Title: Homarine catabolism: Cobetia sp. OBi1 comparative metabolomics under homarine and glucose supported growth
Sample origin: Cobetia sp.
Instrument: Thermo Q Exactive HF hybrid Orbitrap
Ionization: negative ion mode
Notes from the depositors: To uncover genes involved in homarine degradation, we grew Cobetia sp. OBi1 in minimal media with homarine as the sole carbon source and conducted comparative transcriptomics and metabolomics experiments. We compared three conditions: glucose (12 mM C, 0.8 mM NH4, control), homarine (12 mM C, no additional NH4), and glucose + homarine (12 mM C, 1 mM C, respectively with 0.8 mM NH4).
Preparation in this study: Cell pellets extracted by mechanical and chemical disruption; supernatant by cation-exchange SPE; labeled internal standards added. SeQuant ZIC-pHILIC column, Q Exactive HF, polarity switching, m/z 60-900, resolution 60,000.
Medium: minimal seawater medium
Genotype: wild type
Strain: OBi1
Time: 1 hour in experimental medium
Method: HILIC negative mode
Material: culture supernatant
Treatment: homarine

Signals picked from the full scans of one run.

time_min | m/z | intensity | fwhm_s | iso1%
2.52 | 224.878 | 8.0e4 | 6 | -
2.54 | 212.835 | 3.2e5 | 18 | -
2.54 | 207.865 | 1.5e5 | 13 | -
2.54 | 194.868 | 1.2e5 | 20 | -
2.55 | 219.175 | 7.9e4 | 10 | -
2.55 | 208.934 | 7.3e4 | 26 | -
2.55 | 337.331 | 6.9e4 | 17 | -
2.57 | 145.051 | 2.7e5 | 6 | -
2.57 | 82.029 | 1.8e5 | 12 | -
2.57 | 136.051 | 1.6e5 | 9 | -
2.57 | 68.013 | 1.5e5 | 16 | -
2.57 | 71.013 | 8.9e4 | 29 | -
2.57 | 134.864 | 7.2e4 | 12 | -
2.57 | 74.993 | 7.1e4 | 12 | -
2.58 | 205.018 | 1.0e5 | 43 | -
2.58 | 117.055 | 7.2e4 | 11 | -
2.58 | 146.097 | 6.0e4 | 10 | -
2.58 | 173.082 | 5.9e4 | 9 | -
2.60 | 141.961 | 2.1e5 | 15 | -
2.60 | 448.180 | 9.8e4 | 53 | -
2.60 | 249.970 | 6.6e4 | 10 | -
2.61 | 272.884 | 1.0e5 | 38 | -
2.61 | 141.969 | 8.0e4 | 7 | -
2.61 | 93.017 | 7.8e4 | 8 | -
2.61 | 135.035 | 6.8e4 | 14 | -
2.61 | 227.997 | 5.0e4 | 6 | -
2.63 | 229.018 | 1.7e5 | 48 | -
2.63 | 227.058 | 6.6e4 | 13 | -
2.64 | 186.113 | 9.7e4 | 17 | -
2.64 | 292.192 | 6.9e4 | 5 | -
2.66 | 125.899 | 1.7e5 | 21 | -
2.67 | 215.002 | 1.0e5 | 8 | -
2.67 | 157.086 | 8.2e4 | 6 | -
2.69 | 147.066 | 7.8e4 | 15 | -
2.69 | 140.969 | 6.4e4 | 12 | -
2.70 | 144.045 | 8.4e4 | 16 | -
2.72 | 112.998 | 2.2e5 | 20 | -
2.72 | 148.112 | 1.7e5 | 11 | -
2.72 | 93.019 | 1.5e5 | 5 | -
2.73 | 209.999 | 1.2e5 | 5 | -
2.73 | 124.004 | 7.1e4 | 32 | -
2.73 | 63.961 | 6.6e4 | 5 | -
2.75 | 227.202 | 2.4e5 | 15 | -
2.75 | 211.278 | 1.9e5 | 15 | -
2.75 | 212.876 | 1.8e5 | 24 | -
2.75 | 310.903 | 9.1e4 | 40 | -
2.78 | 119.975 | 2.7e5 | 21 | -
2.78 | 120.056 | 2.5e5 | 8 | -
2.78 | 121.051 | 2.0e5 | 7 | -
2.78 | 105.045 | 1.9e5 | 4 | -
2.78 | 133.051 | 1.7e5 | 5 | -
2.78 | 118.040 | 1.6e5 | 11 | -
2.78 | 117.018 | 1.5e5 | 14 | -
2.78 | 239.140 | 1.3e5 | 105 | -
2.78 | 157.012 | 1.3e5 | 81 | -
2.78 | 174.954 | 9.9e4 | 30 | -
2.78 | 114.019 | 9.6e4 | 20 | -
2.78 | 111.055 | 7.4e4 | 8 | -
2.80 | 227.058 | 1.1e5 | 30 | -
2.80 | 134.994 | 1.0e5 | 26 | -
2.80 | 164.986 | 9.1e4 | 15 | -
2.83 | 213.023 | 3.1e5 | 44 | -
2.83 | 93.018 | 8.7e4 | 12 | -
2.83 | 208.934 | 8.2e4 | 5 | -
2.83 | 71.013 | 8.0e4 | 4 | -
2.83 | 307.958 | 7.8e4 | 19 | -
2.84 | 340.204 | 1.0e5 | 21 | -
2.84 | 238.089 | 9.5e4 | 44 | -
2.86 | 154.087 | 1.7e5 | 16 | -
2.86 | 258.922 | 8.9e4 | 22 | -
2.87 | 157.991 | 8.9e4 | 7 | -
2.87 | 249.970 | 6.9e4 | 7 | -
2.90 | 137.035 | 1.1e5 | 47 | -
2.90 | 72.008 | 1.1e5 | 78 | -
2.90 | 126.952 | 9.6e4 | 11 | -
2.90 | 143.071 | 8.8e4 | 9 | -
2.90 | 107.933 | 6.0e4 | 5 | -
2.92 | 82.040 | 3.6e5 | 5 | -
2.92 | 91.029 | 3.2e5 | 6 | -
2.92 | 92.024 | 3.1e5 | 6 | -
2.92 | 68.013 | 2.4e5 | 4 | -
2.92 | 95.024 | 2.0e5 | 10 | -
2.92 | 111.055 | 1.3e5 | 13 | -
2.92 | 74.024 | 1.1e5 | 17 | -
2.92 | 61.036 | 1.0e5 | 21 | -
2.92 | 474.287 | 1.0e5 | 5 | -
2.92 | 110.035 | 8.8e4 | 4 | -
2.92 | 67.029 | 8.6e4 | 8 | -
2.92 | 215.082 | 7.5e4 | 10 | -
2.92 | 131.071 | 6.8e4 | 8 | -
2.93 | 96.008 | 7.6e4 | 7 | -
2.95 | 82.960 | 8.8e4 | 11 | -
2.95 | 385.935 | 8.7e4 | 15 | -
2.98 | 160.991 | 1.3e5 | 29 | -
2.98 | 135.987 | 1.2e5 | 22 | -
2.99 | 299.093 | 6.8e4 | 17 | -
3.01 | 117.928 | 1.2e5 | 65 | -
3.01 | 123.055 | 1.1e5 | 14 | -
3.01 | 117.055 | 9.9e4 | 16 | -
3.01 | 138.986 | 7.3e4 | 10 | -
